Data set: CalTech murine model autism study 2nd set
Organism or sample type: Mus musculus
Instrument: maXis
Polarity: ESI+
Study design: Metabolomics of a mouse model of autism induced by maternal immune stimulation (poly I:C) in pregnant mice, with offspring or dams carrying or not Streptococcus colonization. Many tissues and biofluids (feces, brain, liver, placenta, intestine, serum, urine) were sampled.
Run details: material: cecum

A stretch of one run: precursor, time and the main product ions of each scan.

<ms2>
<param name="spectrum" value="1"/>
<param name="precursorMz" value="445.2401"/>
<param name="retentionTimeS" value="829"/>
<mz_values>82.9446 107.9712 140.0388 140.0690 167.0651 196.8941 226.9507 237.1636 277.0672 331.2346 342.7878 377.1422 382.9569 385.0092 399.2296 406.9266 407.2098 410.0158 443.2470 443.2817 443.3448 445.2417</mz_values>
<intensity_values>89 83 97 240 86 80 152 72 74 92 83 92 83 94 97 72 74 83 117 260 212 999</intensity_values>
</ms2>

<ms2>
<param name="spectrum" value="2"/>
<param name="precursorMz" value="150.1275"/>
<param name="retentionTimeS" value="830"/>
<mz_values>80.9501 116.9728 134.0600 150.1261</mz_values>
<intensity_values>231 140 144 999</intensity_values>
</ms2>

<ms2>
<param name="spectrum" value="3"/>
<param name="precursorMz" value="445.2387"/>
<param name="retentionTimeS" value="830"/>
<mz_values>80.9468 102.9590 140.1718 162.1005 206.8414 221.1345 223.0150 240.8492 242.8284 242.9346 243.8439 283.0578 303.0864 341.1902 364.7472 398.9347 399.2339 401.7857 401.9895 402.9037 443.3383 445.2430</mz_values>
<intensity_values>84 75 48 51 37 40 37 46 33 33 46 44 40 40 38 35 70 40 46 40 232 999</intensity_values>
</ms2>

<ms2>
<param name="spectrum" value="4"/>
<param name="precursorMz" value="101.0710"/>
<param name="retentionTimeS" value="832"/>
<mz_values>98.0054 101.0711</mz_values>
<intensity_values>83 999</intensity_values>
</ms2>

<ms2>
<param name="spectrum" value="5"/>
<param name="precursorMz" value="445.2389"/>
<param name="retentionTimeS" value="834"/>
<mz_values>90.9756 131.0716 147.1151 158.9626 164.9246 166.0879 173.0926 185.8958 216.9196 218.9189 272.1520 275.0878 277.0585 320.8725 399.2364 400.2459 409.2085 425.9403 443.2107 443.2879 443.3433 445.2419</mz_values>
<intensity_values>52 56 56 58 70 60 38 48 81 62 48 38 68 42 131 72 42 40 81 141 93 999</intensity_values>
</ms2>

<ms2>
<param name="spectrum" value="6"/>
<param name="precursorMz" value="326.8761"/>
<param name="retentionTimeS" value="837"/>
<mz_values>90.9784 158.9637 168.1356 190.8902 190.9068 197.0775 203.1347 210.8824 213.9141 215.8902 228.9005 252.0709 256.8892 258.8787 259.0963 261.8631 261.8916 263.8925 279.9073 285.9553 308.1894 325.1182</mz_values>
<intensity_values>671 999 219 262 241 226 262 182 182 131 131 131 306 168 233 190 248 284 933 139 139 321</intensity_values>
</ms2>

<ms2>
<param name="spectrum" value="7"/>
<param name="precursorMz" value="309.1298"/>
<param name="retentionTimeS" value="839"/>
<mz_values>80.9487 82.9450 90.9753 132.9835 140.0750 140.8950 175.0324 176.0632 184.8887 250.0894 267.1314 268.2987 309.1306</mz_values>
<intensity_values>176 206 67 94 120 176 120 109 52 67 94 105 999</intensity_values>
</ms2>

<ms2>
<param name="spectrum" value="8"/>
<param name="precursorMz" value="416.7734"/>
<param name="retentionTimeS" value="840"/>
<mz_values>80.9473 117.9602 158.9617 190.8992 216.0588 228.0269 228.9446 231.9238 242.8496 248.8566 250.0786 258.8836 302.0089 314.8818 345.3485 350.8109 356.2838 359.1525 373.6840 414.2478 415.2106 415.2460</mz_values>
<intensity_values>999 140 81 199 113 122 99 145 90 167 145 86 104 95 95 163 99 158 113 86 86 176</intensity_values>
</ms2>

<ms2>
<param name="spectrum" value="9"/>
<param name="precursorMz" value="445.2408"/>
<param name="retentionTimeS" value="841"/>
<mz_values>80.9484 90.9776 175.0252 215.0458 216.9163 217.0621 227.1003 254.9984 278.8258 291.1817 327.8362 341.1938 344.1679 399.2308 404.2705 405.0555 406.8262 428.9822 443.0706 443.0988 443.3279 445.2382</mz_values>
<intensity_values>110 53 40 32 29 40 26 82 36 31 32 61 47 52 47 45 36 27 34 26 103 999</intensity_values>
</ms2>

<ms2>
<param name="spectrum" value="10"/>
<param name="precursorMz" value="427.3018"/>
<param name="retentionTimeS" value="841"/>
<mz_values>90.9760 121.0618 132.9890 176.0027 190.9042 191.1059 196.8476 242.9439 246.9744 252.7861 254.9300 258.8920 271.2315 291.9867 312.8218 350.8193 356.9202 373.1522 424.4513 425.3650 425.4435 427.3005</mz_values>
<intensity_values>130 64 84 61 95 87 66 66 115 58 95 110 64 66 72 58 69 84 133 133 162 999</intensity_values>
</ms2>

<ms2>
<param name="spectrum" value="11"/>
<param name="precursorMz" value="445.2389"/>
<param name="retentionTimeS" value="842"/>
<mz_values>119.1432 133.9934 174.9541 176.0701 187.0401 216.9200 218.9200 234.0522 275.9926 277.9137 314.1869 342.7727 376.9348 399.2314 400.1644 404.9556 411.8222 418.0190 442.3264 443.2508 443.3236 445.2385</mz_values>
<intensity_values>44 49 35 40 49 72 128 33 35 33 52 47 44 178 39 35 52 33 40 63 171 999</intensity_values>
</ms2>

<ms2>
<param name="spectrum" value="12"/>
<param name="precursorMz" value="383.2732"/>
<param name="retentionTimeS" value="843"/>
<mz_values>82.9544 90.9764 106.0356 187.1373 206.9031 214.0014 215.0897 218.8535 218.9176 228.8821 233.1139 249.1049 258.9308 261.9829 273.9770 310.7921 338.3453 339.3396 341.1941 376.7222 381.2103 383.2745</mz_values>
<intensity_values>116 217 106 130 88 79 74 79 79 125 74 79 120 162 130 83 97 97 97 157 60 999</intensity_values>
</ms2>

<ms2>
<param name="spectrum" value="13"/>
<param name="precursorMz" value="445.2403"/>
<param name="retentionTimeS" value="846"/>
<mz_values>82.9455 90.9761 107.9660 112.0371 152.0564 158.9606 162.9656 216.9196 217.0623 217.9648 223.0797 250.8948 272.9685 305.1186 313.0395 324.9294 341.2255 368.0515 372.2361 399.2439 443.3015 445.2443</mz_values>
<intensity_values>59 30 33 37 42 65 45 49 36 30 39 35 39 37 35 35 83 45 39 83 164 999</intensity_values>
</ms2>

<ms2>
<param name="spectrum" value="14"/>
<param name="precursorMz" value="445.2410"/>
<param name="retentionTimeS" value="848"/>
<mz_values>80.9476 90.9755 107.9672 161.0159 190.8958 206.8966 216.9256 218.0782 226.9496 233.0643 270.9718 336.8207 349.1058 360.6678 376.1348 388.0962 399.2427 403.2701 408.0935 443.2940 443.3421 445.2414</mz_values>
<intensity_values>42 81 46 46 42 117 86 52 60 52 44 62 39 54 42 42 90 44 39 132 91 999</intensity_values>
</ms2>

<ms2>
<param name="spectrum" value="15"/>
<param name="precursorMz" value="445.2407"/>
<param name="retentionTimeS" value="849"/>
<mz_values>80.9493 82.9478 85.1037 107.9649 118.0863 207.8916 218.9140 238.9062 250.9852 258.9174 266.0510 276.8826 276.9592 278.7968 290.0046 299.1880 320.0433 341.2013 361.0312 368.9382 443.3252 445.2421</mz_values>
<intensity_values>55 55 74 120 60 55 62 96 50 70 50 50 67 55 65 50 101 144 84 48 130 999</intensity_values>
</ms2>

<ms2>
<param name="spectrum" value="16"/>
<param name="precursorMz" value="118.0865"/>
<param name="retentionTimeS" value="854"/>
<mz_values>100.0760 118.0877</mz_values>
<intensity_values>54 999</intensity_values>
</ms2>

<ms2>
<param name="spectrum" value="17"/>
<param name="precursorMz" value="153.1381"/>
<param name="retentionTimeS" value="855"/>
<mz_values>84.0466 125.1050 153.1382</mz_values>
<intensity_values>69 64 999</intensity_values>
</ms2>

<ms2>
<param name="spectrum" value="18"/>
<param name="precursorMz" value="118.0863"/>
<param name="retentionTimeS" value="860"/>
<mz_values>116.9710 117.9598 117.9801 118.0868</mz_values>
<intensity_values>148 53 124 999</intensity_values>
</ms2>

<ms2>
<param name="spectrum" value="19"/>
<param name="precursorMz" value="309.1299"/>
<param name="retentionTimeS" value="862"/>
<mz_values>80.9489 82.8982 82.9458 87.0484 90.9791 106.9612 107.9686 140.9742 141.0593 205.1218 242.9074 249.1145 271.2669 307.1262 307.2296 309.1298</mz_values>
<intensity_values>362 128 87 94 140 94 113 124 128 124 57 68 79 64 98 999</intensity_values>
</ms2>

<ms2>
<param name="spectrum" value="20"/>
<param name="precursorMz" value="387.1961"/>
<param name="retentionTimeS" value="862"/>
<mz_values>80.9482 82.9454 90.9681 133.9736 143.0691 184.8904 216.9220 218.9059 259.0845 260.9716 287.0725 305.0887 306.9021 341.1946 344.0397 371.2185 385.1129 385.2087 385.2573 387.1966</mz_values>
<intensity_values>91 36 53 57 70 53 221 51 32 42 55 38 23 155 40 62 32 79 546 999</intensity_values>
</ms2>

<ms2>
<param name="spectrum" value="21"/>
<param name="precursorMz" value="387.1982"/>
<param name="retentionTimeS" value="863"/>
<mz_values>80.9473 106.0817 132.9867 135.0034 158.9632 179.1016 190.9754 192.0902 216.9193 218.9415 219.0247 252.0547 318.8657 320.8715 328.8072 337.9473 341.1839 342.1999 342.7733 385.2116 385.2617 387.1980</mz_values>
<intensity_values>62 44 35 37 71 48 53 35 173 19 60 41 44 44 44 37 37 58 23 35 219 999</intensity_values>
</ms2>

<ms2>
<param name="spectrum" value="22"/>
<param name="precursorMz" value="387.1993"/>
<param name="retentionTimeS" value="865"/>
<mz_values>80.9512 82.9468 90.9762 125.0978 172.9475 184.8876 184.9858 185.8935 216.9234 218.9200 266.1222 285.1653 295.2003 320.8941 329.1648 341.1956 341.4234 360.9757 385.0268 385.2556 385.3423 387.1995</mz_values>
<intensity_values>125 89 78 33 28 63 44 55 144 50 38 55 36 69 31 77 50 30 33 343 31 999</intensity_values>
</ms2>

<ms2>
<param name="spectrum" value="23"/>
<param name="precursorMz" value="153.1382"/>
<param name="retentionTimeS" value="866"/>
<mz_values>125.1080 153.1402</mz_values>
<intensity_values>58 999</intensity_values>
</ms2>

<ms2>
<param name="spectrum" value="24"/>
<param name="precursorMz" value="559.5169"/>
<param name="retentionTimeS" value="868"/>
<mz_values>80.9514 90.9749 142.9965 158.9636 172.0870 184.8862 217.8991 226.9520 279.0189 289.0050 293.2019 301.1648 335.2777 390.9677 422.8907 473.3065 515.3143 526.0585 556.3683 556.8581 556.9798 559.5208</mz_values>
<intensity_values>23 18 14 14 15 22 16 64 16 16 15 17 20 19 20 22 29 17 23 16 17 999</intensity_values>
</ms2>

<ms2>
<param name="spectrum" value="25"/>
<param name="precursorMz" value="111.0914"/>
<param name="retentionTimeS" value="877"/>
<mz_values>88.0071 89.0003 109.0000 109.0199 109.0761 111.0892</mz_values>
<intensity_values>95 73 108 73 51 999</intensity_values>
</ms2>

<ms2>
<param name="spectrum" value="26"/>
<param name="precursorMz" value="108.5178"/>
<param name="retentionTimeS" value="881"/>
<mz_values>88.0029 97.0075 98.0154 101.0210</mz_values>
<intensity_values>362 924 999 662</intensity_values>
</ms2>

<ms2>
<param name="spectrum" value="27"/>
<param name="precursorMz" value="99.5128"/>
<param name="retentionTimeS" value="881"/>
<mz_values>74.9385 78.9987 88.0047 88.0772 90.0041 97.0100 98.0097</mz_values>
<intensity_values>43 64 240 55 40 999 106</intensity_values>
</ms2>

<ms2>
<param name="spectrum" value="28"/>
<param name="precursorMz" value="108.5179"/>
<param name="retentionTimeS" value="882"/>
<mz_values>78.0057 87.0048 88.0051 96.0069 97.0101 98.0140 104.0193 105.0122 106.0133 106.9897</mz_values>
<intensity_values>84 576 170 66 202 999 64 81 278 93</intensity_values>
</ms2>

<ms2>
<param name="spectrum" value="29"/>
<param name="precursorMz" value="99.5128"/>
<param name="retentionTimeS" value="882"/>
<mz_values>74.9382 77.9363 83.9987 87.0051 88.0042 89.0033 92.9492 96.0066 97.0097 98.0090</mz_values>
<intensity_values>33 27 31 72 323 31 43 45 999 131</intensity_values>
</ms2>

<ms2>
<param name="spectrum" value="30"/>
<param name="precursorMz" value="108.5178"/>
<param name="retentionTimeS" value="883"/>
<mz_values>77.9995 86.0050 86.8779 87.0037 89.0052 89.9516 92.9907 95.0151 95.0349 96.0095 96.9210 97.0106 97.9532 98.0133 98.0892 105.0146 106.0146 107.0145</mz_values>
<intensity_values>122 130 47 920 97 66 47 47 99 613 62 339 43 999 47 194 97 122</intensity_values>
</ms2>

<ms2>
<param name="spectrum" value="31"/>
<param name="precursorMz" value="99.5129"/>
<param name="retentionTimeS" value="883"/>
<mz_values>76.9421 77.9983 86.9430 87.0042 87.9867 88.0041 88.0241 88.0915 89.0053 92.9450 95.9844 96.0087 97.0103 97.1226 98.0083</mz_values>
<intensity_values>22 27 24 156 27 208 38 31 32 27 23 126 999 33 142</intensity_values>
</ms2>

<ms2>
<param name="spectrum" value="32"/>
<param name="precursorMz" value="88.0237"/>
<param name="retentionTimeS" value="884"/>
<mz_values>78.0026 82.9966 86.0046</mz_values>
<intensity_values>979 519 999</intensity_values>
</ms2>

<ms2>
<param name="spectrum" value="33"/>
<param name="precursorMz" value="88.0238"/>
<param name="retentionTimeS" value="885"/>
<mz_values>78.0023 82.9991 86.0067</mz_values>
<intensity_values>177 217 999</intensity_values>
</ms2>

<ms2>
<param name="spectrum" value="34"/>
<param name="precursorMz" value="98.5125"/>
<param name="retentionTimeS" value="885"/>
<mz_values>77.9992 82.9994 84.0577 86.0058 87.0044 88.0058 90.0123 90.9477 95.0305 96.0096 96.1088 97.0103</mz_values>
<intensity_values>46 45 19 66 999 65 22 97 21 969 25 265</intensity_values>
</ms2>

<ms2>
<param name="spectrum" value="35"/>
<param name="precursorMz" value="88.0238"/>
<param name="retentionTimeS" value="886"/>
<mz_values>77.0029 77.9978 84.0042 86.0085 86.0704</mz_values>
<intensity_values>71 436 89 999 79</intensity_values>
</ms2>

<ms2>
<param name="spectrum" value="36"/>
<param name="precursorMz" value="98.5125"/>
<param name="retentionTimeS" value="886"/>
<mz_values>77.9990 82.9981 86.0053 87.0044 88.0066 88.0211 88.9919 90.0090 90.9444 95.0134 96.0097 96.1264 97.0092</mz_values>
<intensity_values>77 17 56 999 12 14 19 37 35 63 871 15 108</intensity_values>
</ms2>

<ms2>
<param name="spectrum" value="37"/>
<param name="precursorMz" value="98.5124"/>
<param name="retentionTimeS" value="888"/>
<mz_values>77.9993 86.0058 86.9324 86.9606 86.9837 87.0049 87.1153 88.0239 90.0393 90.8777 90.9462 95.0125 95.0297 96.0098 97.0095</mz_values>
<intensity_values>57 29 13 15 20 999 12 27 11 13 44 76 13 892 51</intensity_values>
</ms2>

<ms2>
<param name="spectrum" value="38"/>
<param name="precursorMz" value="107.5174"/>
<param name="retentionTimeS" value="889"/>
<mz_values>86.0052 87.0033 88.9564 93.0204 95.0120 98.0160 99.0126 102.0249</mz_values>
<intensity_values>833 566 500 483 999 699 366 400</intensity_values>
</ms2>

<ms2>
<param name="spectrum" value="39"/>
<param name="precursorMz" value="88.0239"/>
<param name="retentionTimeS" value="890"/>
<mz_values>78.0017 86.0068</mz_values>
<intensity_values>244 999</intensity_values>
</ms2>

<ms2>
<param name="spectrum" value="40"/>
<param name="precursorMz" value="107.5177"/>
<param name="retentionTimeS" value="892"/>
<mz_values>75.0116 77.0037 84.0168 85.1222 86.0063 90.9036 93.0203 95.0153 98.0096</mz_values>
<intensity_values>277 227 663 193 596 210 999 185 277</intensity_values>
</ms2>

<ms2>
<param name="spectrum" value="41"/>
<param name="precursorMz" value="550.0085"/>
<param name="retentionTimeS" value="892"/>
<mz_values>115.9636 133.9688 166.0293 192.9101 232.9282 247.9345 250.9380 306.3244 321.9267 356.9818 476.1539 525.9949 526.5068 526.9911 527.4895 527.9876 528.4955 528.9921 537.0070 537.9905 538.4959 539.4980</mz_values>
<intensity_values>162 562 140 144 219 165 134 134 147 131 147 278 225 999 524 187 162 187 159 206 356 140</intensity_values>
</ms2>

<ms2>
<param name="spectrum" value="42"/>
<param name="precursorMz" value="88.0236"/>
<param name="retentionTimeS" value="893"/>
<mz_values>77.9986 86.0064</mz_values>
<intensity_values>843 999</intensity_values>
</ms2>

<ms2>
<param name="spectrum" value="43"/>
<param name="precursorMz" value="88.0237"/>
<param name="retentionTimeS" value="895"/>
<mz_values>77.0013</mz_values>
<intensity_values>999</intensity_values>
</ms2>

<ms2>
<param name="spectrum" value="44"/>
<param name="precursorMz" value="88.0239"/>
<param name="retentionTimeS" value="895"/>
<mz_values>77.9989 80.1073 86.0064 88.0203</mz_values>
<intensity_values>999 114 291 364</intensity_values>
</ms2>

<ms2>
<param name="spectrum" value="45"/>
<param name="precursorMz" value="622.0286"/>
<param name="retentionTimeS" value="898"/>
<mz_values>173.9454 204.9751 227.9332 243.9343 245.9354 247.9217 248.9126 287.9453 288.0226 289.9449 290.9225 292.9316 311.9494 350.3682 373.9623 393.9765 411.9899 415.9705 418.7417 518.8057 558.0298 622.0300</mz_values>
<intensity_values>58 67 67 85 145 95 60 120 60 191 104 120 145 74 76 65 127 95 69 67 62 999</intensity_values>
</ms2>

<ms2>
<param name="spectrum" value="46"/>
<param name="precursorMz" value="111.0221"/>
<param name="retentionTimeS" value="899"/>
<mz_values>77.9980 81.9341 86.0062 86.9655 87.0048 87.0780 88.0031 89.0021 90.9481 91.0645 95.0128 96.0095 97.0155 98.0109 99.9469 100.9465 105.0160 106.0166 107.0147 108.9578</mz_values>
<intensity_values>29 15 47 15 999 10 16 26 61 10 23 478 16 28 56 35 95 20 16 20</intensity_values>
</ms2>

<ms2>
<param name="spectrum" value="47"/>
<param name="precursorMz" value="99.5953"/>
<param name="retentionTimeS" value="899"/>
<mz_values>78.0010 79.0197 81.9349 82.9976 85.9477 86.0070 87.0057 88.0234 88.9532 90.9493 96.0095 97.0107 97.9713 98.0179 98.0941</mz_values>
<intensity_values>35 63 27 35 30 35 999 27 38 146 489 15 31 47 25</intensity_values>
</ms2>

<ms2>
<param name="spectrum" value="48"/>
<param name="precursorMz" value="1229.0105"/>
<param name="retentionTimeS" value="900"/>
<mz_values>138.0525 201.9894 232.8750 240.9135 262.0963 324.9065 629.9321 648.8215 648.9560 649.9486 699.3469 760.8622 781.7518 872.9763 902.6684 964.9825 1061.8436 1064.1045 1097.0005 1097.9757 1114.4324 1229.0151</mz_values>
<intensity_values>102 92 88 120 92 102 102 83 213 213 83 83 102 143 97 176 97 111 351 148 106 999</intensity_values>
</ms2>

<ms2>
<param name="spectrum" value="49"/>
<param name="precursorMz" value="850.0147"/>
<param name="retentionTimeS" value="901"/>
<mz_values>84.9640 162.9626 247.9332 253.8889 256.9250 276.9744 337.9304 339.9353 368.9687 431.9449 471.7285 494.2304 523.8998 543.9747 563.9633 690.0865 695.0323 725.5746 756.3208 807.9943 808.9840 809.0253</mz_values>
<intensity_values>160 133 96 119 115 119 115 133 165 96 96 142 124 105 165 119 156 133 105 999 115 147</intensity_values>
</ms2>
